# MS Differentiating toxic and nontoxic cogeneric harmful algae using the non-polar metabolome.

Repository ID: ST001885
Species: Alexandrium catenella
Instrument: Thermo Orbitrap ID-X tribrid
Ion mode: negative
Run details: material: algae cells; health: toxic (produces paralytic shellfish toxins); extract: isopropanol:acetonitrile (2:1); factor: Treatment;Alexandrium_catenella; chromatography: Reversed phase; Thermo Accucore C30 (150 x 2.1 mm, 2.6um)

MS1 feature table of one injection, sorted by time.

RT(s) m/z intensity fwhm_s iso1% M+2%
703 173.435 9.2e4 15 - -
703 449.023 9.0e4 7 - -
703 579.026 8.9e4 7 - -
703 365.024 8.7e4 4 - -
703 1127.784 8.6e4 4 - -
704 758.866 3.2e5 6 - -
704 894.841 2.2e5 6 - -
704 1200.785 1.9e5 6 - -
704 589.901 1.8e5 8 36 -
704 355.019 1.5e5 9 - -
704 725.374 1.1e5 5 - -
704 889.827 1.0e5 6 - -
704 787.846 1.0e5 7 - -
704 385.010 1.0e5 7 - -
704 753.852 9.5e4 7 - -
704 991.809 9.3e4 5 - -
704 173.436 8.7e4 17 - -
704 996.823 4.6e5 7 12 -
704 341.004 1.9e5 8 - -
704 259.002 1.6e5 12 - -
704 391.001 1.4e5 9 - -
704 811.464 1.3e5 4 - -
704 345.104 1.3e5 8 - -
704 273.017 1.2e5 8 - -
704 551.034 9.4e4 6 - -
704 1054.781 9.0e4 10 - -
704 1093.790 8.8e4 6 - -
704 827.356 8.4e4 6 - -
704 672.859 8.2e4 11 - -
705 690.879 2.5e5 6 - -
705 844.595 1.7e5 4 - -
705 291.008 1.6e5 9 - -
705 323.013 1.4e5 11 - -
705 204.989 1.2e5 12 - -
705 1268.773 1.2e5 5 - -
705 855.833 1.0e5 7 - -
705 447.028 1.0e5 7 - -
705 1011.571 9.9e4 4 - -
705 1064.810 3.4e5 6 20 -
705 1132.798 2.4e5 6 26 -
705 1098.804 1.4e5 6 - -
705 437.023 1.4e5 6 - -
705 1234.780 9.1e4 5 - -
705 194.989 8.2e4 12 - -
706 180.973 2.7e5 9 - -
706 826.854 2.0e5 6 - -
706 962.829 1.8e5 6 - -
706 1030.817 1.4e5 5 - -
706 622.891 1.1e5 4 - -
706 1025.803 1.1e5 7 - -
706 821.840 1.0e5 7 - -
706 1336.761 9.7e4 5 - -
707 604.871 8.9e4 10 - -
709 226.995 1.1e5 15 - -
709 934.792 9.7e4 3 - -
709 866.804 1.1e5 3 - -
709 798.817 8.9e4 4 - -
710 526.868 1.1e5 3 - -
710 322.904 1.0e5 6 - -
710 594.854 1.0e5 3 - -
710 662.841 1.0e5 4 - -
710 730.829 8.7e4 4 - -
710 458.880 1.1e5 4 - -
710 390.892 9.6e4 4 - -
711 159.975 1.0e5 7 - -
712 254.917 1.1e5 7 - -
712 844.595 9.2e4 4 56 -
715 200.859 1.7e5 4 - -
717 199.851 8.7e4 6 - -
